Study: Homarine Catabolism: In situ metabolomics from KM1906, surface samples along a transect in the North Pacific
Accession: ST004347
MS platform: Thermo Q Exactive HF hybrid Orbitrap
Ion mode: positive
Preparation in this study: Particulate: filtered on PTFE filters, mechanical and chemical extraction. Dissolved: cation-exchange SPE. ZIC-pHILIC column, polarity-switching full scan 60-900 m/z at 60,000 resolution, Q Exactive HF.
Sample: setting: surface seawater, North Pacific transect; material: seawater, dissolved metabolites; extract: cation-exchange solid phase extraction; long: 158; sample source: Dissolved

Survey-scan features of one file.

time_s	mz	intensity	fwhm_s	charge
139	144.928	4.2e4	51	-
139	168.066	4.1e4	11	-
139	195.092	3.8e4	7	-
140	166.050	1.2e5	14	-
140	143.044	9.7e4	24	-
140	139.018	5.5e4	35	-
140	128.071	3.9e4	14	-
140	183.079	3.9e4	57	-
140	97.992	3.8e4	10	-
140	157.097	2.8e4	7	-
141	146.048	6.9e4	8	-
141	93.045	4.5e4	26	-
141	162.016	3.6e4	20	-
141	132.122	3.5e4	13	-
142	141.031	1.1e5	15	-
142	99.092	5.3e4	59	-
142	329.280	4.7e4	22	-
142	144.048	4.6e4	14	-
142	175.082	4.0e4	20	-
142	145.045	3.9e4	10	-
142	278.903	3.5e4	11	-
142	126.075	3.1e4	11	-
142	243.055	3.1e4	64	-
142	172.153	2.4e4	5	-
143	173.075	1.3e5	16	-
143	141.114	1.1e5	151	-
143	145.051	5.1e4	15	-
143	212.033	3.2e4	11	-
143	73.066	2.9e4	4	-
144	384.403	4.6e4	22	-
144	183.149	2.5e4	9	-
144	174.078	1.2e5	17	-
145	176.079	1.2e5	18	-
145	178.986	3.0e4	13	-
145	169.097	2.9e4	7	-
145	88.051	2.8e4	9	-
146	62.982	1.0e5	34	-
146	288.123	7.1e4	18	-
146	111.067	4.4e4	25	-
146	318.028	3.8e4	20	-
146	71.069	3.7e4	14	-
146	288.290	3.2e4	16	-
146	244.060	3.1e4	8	-
146	140.143	3.1e4	31	-
146	354.099	3.1e4	20	-
147	77.039	3.7e4	37	-
147	150.059	3.4e4	21	-
147	159.031	2.2e4	7	-
148	175.971	6.7e4	13	-
148	212.074	6.1e4	9	-
148	313.177	3.8e4	51	-
148	236.113	3.6e4	42	-
148	108.081	3.2e4	11	-
148	190.086	2.9e4	6	-
148	153.091	2.7e4	58	-
149	149.062	1.2e5	30	-
149	177.969	8.5e4	11	-
149	121.040	4.5e4	27	-
149	172.079	4.5e4	17	-
149	107.061	4.3e4	14	-
149	157.170	2.9e4	14	-
150	96.056	5.4e4	15	-
150	116.127	5.0e4	17	-
150	353.936	3.9e4	9	-
150	193.102	3.3e4	26	-
150	79.022	2.9e4	6	-
150	225.085	2.7e4	8	-
150	218.081	2.3e4	8	-
150	182.118	2.2e4	14	-
150	143.038	2.1e4	5	-
151	140.062	6.7e4	8	-
151	223.097	5.0e4	15	-
151	91.051	3.0e4	49	-
151	155.118	2.8e4	8	-
151	357.098	2.3e4	6	-
152	87.056	4.1e4	32	-
152	134.090	3.4e4	8	-
152	155.076	3.1e4	16	-
152	185.092	3.1e4	14	-
152	355.369	3.1e4	18	-
154	163.039	9.1e4	12	-
154	286.117	7.4e4	27	-
154	184.082	7.2e4	33	-
154	149.056	4.5e4	34	-
154	227.310	4.2e4	19	-
154	244.002	3.8e4	14	-
154	183.169	3.1e4	14	-
154	332.186	2.5e4	5	-
154	292.061	2.5e4	7	-
154	315.191	7.6e4	44	-
154	150.066	6.7e4	29	-
154	186.197	4.2e4	15	-
154	110.072	3.5e4	26	-
154	109.076	3.5e4	19	-
154	157.097	2.7e4	10	-
154	388.212	2.4e4	16	-
154	217.097	2.4e4	9	-
155	360.248	8.9e4	39	-
155	273.127	6.7e4	68	-
155	156.138	5.2e4	24	-
155	399.109	3.8e4	108	-
155	182.081	3.7e4	64	-
155	242.968	3.4e4	7	-
155	120.045	2.8e4	12	-
155	116.053	2.6e4	18	-
155	281.092	2.4e4	9	-
155	198.128	2.2e4	9	-
156	141.065	1.1e5	57	-
156	192.096	8.6e4	40	-
156	202.975	7.1e4	18	-
156	155.084	5.0e4	13	-
156	162.033	3.7e4	14	-
156	226.061	3.0e4	15	-
156	151.069	2.9e4	29	-
157	84.056	5.6e4	20	-
157	212.070	4.5e4	13	-
157	153.082	3.5e4	22	-
157	202.061	3.2e4	5	-
158	358.236	3.4e4	25	-
158	84.081	3.3e4	23	-
158	139.052	2.7e4	6	-
158	112.087	2.5e4	4	-
159	124.097	6.3e4	18	-
159	184.061	4.5e4	28	-
159	106.053	3.8e4	24	-
159	105.044	3.8e4	8	-
159	156.087	3.5e4	18	-
159	173.081	3.5e4	7	-
159	195.088	2.6e4	12	-
160	264.066	2.8e4	71	-
160	66.035	2.8e4	7	-
161	184.181	1.0e5	343	-
161	140.062	6.4e4	10	-
161	142.041	5.4e4	6	-
161	256.060	2.7e4	5	-
161	178.123	2.6e4	17	-
161	144.048	2.3e4	7	-
162	112.095	7.3e4	193	-
162	108.081	2.9e4	23	-
162	107.967	2.8e4	15	-
162	176.054	2.1e4	10	-
163	227.307	3.5e4	15	-
163	167.082	2.7e4	6	-
164	216.095	4.3e4	6	-
164	114.105	3.6e4	27	-
164	289.249	2.3e4	9	-
164	186.953	2.3e4	13	-
164	177.115	7.5e4	61	-
164	91.042	7.4e4	25	-
164	158.137	4.2e4	84	-
164	318.028	3.7e4	21	-
164	142.069	3.5e4	37	-
165	100.058	1.1e5	15	-
165	140.062	6.4e4	5	-
165	164.136	3.5e4	22	-
165	222.108	3.5e4	24	-
165	71.051	2.7e4	8	-
165	179.064	2.5e4	11	-
165	194.081	1.9e4	4	-
166	346.025	4.2e4	17	-
166	134.060	3.8e4	35	-
166	256.060	3.4e4	5	-
166	126.092	2.4e4	16	-
166	160.097	2.3e4	13	-
167	100.052	8.1e4	20	-
167	78.034	5.2e4	22	-
167	117.111	2.5e4	9	-
167	97.065	2.4e4	49	-
167	159.030	2.1e4	5	-
168	105.045	4.2e4	16	-
168	142.041	3.1e4	5	-
168	183.149	2.9e4	21	-
168	148.112	2.9e4	30	-
168	75.094	2.4e4	11	-
168	131.163	2.2e4	14	-
168	399.891	2.1e4	5	-
169	70.042	5.4e4	14	-
169	126.066	3.9e4	55	-
169	288.290	3.4e4	73	-
169	286.213	2.4e4	44	-
169	141.102	1.9e4	10	-
170	99.049	9.2e4	16	-
170	74.050	4.5e4	20	-
170	123.060	3.3e4	23	-
170	292.061	2.6e4	24	-
170	192.066	2.3e4	17	-
170	211.108	2.3e4	6	-
171	140.071	8.0e4	36	-
171	137.035	7.0e4	20	-
171	257.056	3.5e4	43	-
171	106.066	3.1e4	55	-
171	339.088	2.9e4	29	-
171	128.107	2.6e4	15	-
171	88.096	2.3e4	16	-
171	169.097	1.9e4	5	-
171	356.279	1.8e4	10	-
172	292.014	9.2e4	371	-
172	171.067	5.7e4	46	-
172	358.235	2.9e4	6	-
172	225.135	2.8e4	5	-
172	122.063	2.6e4	16	-
172	127.060	2.5e4	16	-
172	160.079	2.4e4	6	-
172	244.264	2.2e4	4	-
172	213.093	1.8e4	7	-
173	235.081	4.1e4	20	-
173	82.066	3.0e4	45	-
173	72.049	2.7e4	10	-
173	199.169	2.7e4	37	-
173	153.069	2.5e4	25	-
173	66.035	2.2e4	6	-
173	208.170	1.9e4	4	-
174	125.060	9.8e4	26	-
174	195.122	3.4e4	11	-
174	263.082	3.0e4	32	-
174	204.077	2.4e4	8	-
174	141.983	2.3e4	5	-
174	314.148	2.3e4	28	-
174	73.053	3.2e4	14	-
174	167.082	2.9e4	76	-
175	112.076	1.3e5	66	-
176	131.076	8.5e4	19	-
176	155.045	8.5e4	26	-
176	128.064	7.0e4	21	-
176	128.071	4.1e4	68	-
176	111.067	3.6e4	4	-
176	133.105	3.5e4	48	-
176	84.081	3.0e4	16	-
176	125.054	3.0e4	19	-
176	193.102	2.3e4	14	-
176	220.108	1.8e4	6	-
176	338.056	1.7e4	8	-
177	96.056	6.0e4	17	-
177	137.107	2.8e4	23	-
177	227.303	2.7e4	19	-
177	210.113	2.1e4	14	-
178	157.097	2.4e4	19	-
178	198.128	2.1e4	16	-
178	193.095	2.0e4	13	-
179	129.067	6.8e4	24	-
179	126.063	5.2e4	42	-
179	124.057	4.7e4	25	-
179	124.063	4.6e4	22	-
179	396.916	3.0e4	37	-
179	213.160	2.6e4	11	-
179	332.186	2.2e4	6	-
180	126.057	4.3e4	21	-
180	147.076	2.7e4	21	-
180	109.076	2.3e4	53	-
180	438.379	1.7e4	10	-
181	202.061	2.6e4	74	-
181	126.128	1.9e4	14	-
183	155.118	2.3e4	19	-
183	185.173	1.7e4	8	-
184	148.097	3.1e4	23	-
184	178.061	2.5e4	33	-
185	174.066	9.7e4	25	-
185	244.264	2.7e4	34	-
185	158.060	2.3e4	8	-
185	256.166	2.3e4	25	-
185	117.111	2.2e4	25	-
185	107.086	2.2e4	18	-
185	208.170	1.9e4	6	-
185	220.061	1.8e4	6	-
185	360.181	1.7e4	5	-
185	179.045	3.8e4	46	-
185	191.164	2.7e4	56	-
185	101.062	2.5e4	4	-
185	226.061	2.3e4	25	-
185	167.107	2.2e4	28	-
185	128.107	2.1e4	17	-
185	244.061	1.8e4	12	-
185	281.056	1.7e4	6	-
186	146.081	1.9e4	12	-
186	219.076	1.8e4	15	-
186	281.092	1.7e4	9	-
187	156.044	9.4e4	33	-
187	60.058	1.9e4	7	-
188	150.027	1.9e4	10	-
189	124.076	1.3e5	36	-
189	163.058	2.8e4	27	-
189	116.053	2.6e4	36	-
189	75.094	2.0e4	14	-
189	100.040	1.9e4	17	-
189	124.112	1.7e4	7	-
189	126.092	1.7e4	15	-
190	67.042	3.6e4	63	-
190	236.082	3.3e4	53	-
190	169.097	2.2e4	34	-
190	358.235	2.1e4	6	-
190	122.063	1.8e4	6	-
191	72.045	4.5e4	27	-
191	149.060	2.9e4	29	-
191	114.105	2.3e4	42	-
191	198.113	1.8e4	7	-
192	193.061	3.1e4	64	-
192	357.099	2.2e4	39	-
192	288.123	2.1e4	17	-
192	234.134	1.7e4	9	-
193	260.952	3.4e4	41	-
193	187.070	3.1e4	38	-
193	127.061	1.9e4	10	-
193	283.071	1.9e4	8	-
193	130.065	1.7e4	11	-
193	145.097	1.6e4	8	-
194	108.081	2.5e4	46	-
194	192.066	2.0e4	16	-
196	105.045	3.7e4	19	-
196	132.121	2.7e4	18	-
196	208.170	2.0e4	8	-
196	230.056	1.9e4	21	-
196	125.096	1.7e4	10	-
197	136.051	5.5e4	29	-
197	140.062	5.0e4	29	-
197	193.134	2.5e4	8	-
197	215.081	2.4e4	8	-
197	186.953	2.2e4	41	-
197	179.064	2.1e4	31	-
197	428.276	1.9e4	8	-
197	493.328	1.7e4	17	-
198	150.027	2.0e4	4	-
198	227.175	1.7e4	13	-
199	84.057	2.5e4	11	-
199	291.077	2.3e4	18	-
199	253.097	2.2e4	30	-
199	154.077	2.0e4	10	-
200	211.108	2.9e4	40	-
200	131.163	2.0e4	6	-
200	156.991	2.0e4	8	-
201	148.050	1.3e5	36	-
201	112.062	1.2e5	14	-
201	121.059	8.3e4	30	-
201	208.108	6.2e4	21	-
201	105.045	3.2e4	5	-
201	85.051	3.1e4	8	-
201	225.135	2.9e4	40	-
201	159.031	2.8e4	48	-
201	264.077	2.8e4	75	-
201	195.122	2.3e4	13	-
201	157.170	2.3e4	6	-
201	242.064	1.9e4	17	-
201	709.515	1.9e4	5	-
201	251.223	1.8e4	16	-
201	262.144	1.7e4	10	-
201	198.128	2.2e4	32	-
201	178.123	1.9e4	15	-
201	219.076	1.8e4	12	-
202	153.066	7.8e4	35	-
202	142.041	6.2e4	6	-
202	206.045	4.8e4	20	-
202	84.081	2.2e4	19	-
203	151.050	1.3e5	24	-
203	121.053	6.7e4	13	-
203	138.066	6.0e4	75	-
203	127.067	5.9e4	29	-
203	160.067	5.2e4	22	-
203	124.030	4.6e4	6	-
203	106.053	3.1e4	23	-
203	84.058	2.8e4	14	-
203	199.169	2.6e4	29	-
203	355.369	2.6e4	39	-
203	208.170	2.2e4	7	-
203	438.379	1.9e4	13	-
204	107.061	5.6e4	21	-
204	111.067	2.7e4	61	-
204	230.065	2.1e4	5	-
204	128.082	1.9e4	20	-
204	273.254	1.9e4	7	-
205	94.029	3.3e4	19	-
205	127.087	3.2e4	33	-
205	176.082	2.2e4	10	-
206	113.071	3.5e4	33	-
206	105.044	2.9e4	11	-
206	256.072	2.4e4	31	-
206	222.108	2.1e4	9	-
207	314.148	2.5e4	5	-
207	136.076	2.2e4	31	-
207	97.992	2.2e4	37	-
207	278.903	2.1e4	23	-
207	268.072	2.1e4	25	-
207	478.866	1.7e4	7	-
208	152.034	6.1e4	27	-
208	121.053	5.0e4	9	-
208	66.035	2.7e4	55	-
208	110.072	2.7e4	50	-
208	204.077	2.4e4	35	-
208	155.081	2.3e4	39	-
208	186.185	2.3e4	37	-
208	245.056	2.3e4	10	-
208	144.048	2.2e4	9	-
208	188.082	2.1e4	14	-
208	154.078	2.1e4	7	-
209	143.044	5.6e4	16	-
209	141.031	4.9e4	16	-
209	146.048	3.0e4	17	-
209	297.042	2.8e4	14	-
209	157.097	2.2e4	15	-
210	183.149	3.2e4	80	-
210	200.082	3.1e4	8	-
210	213.160	2.1e4	19	-
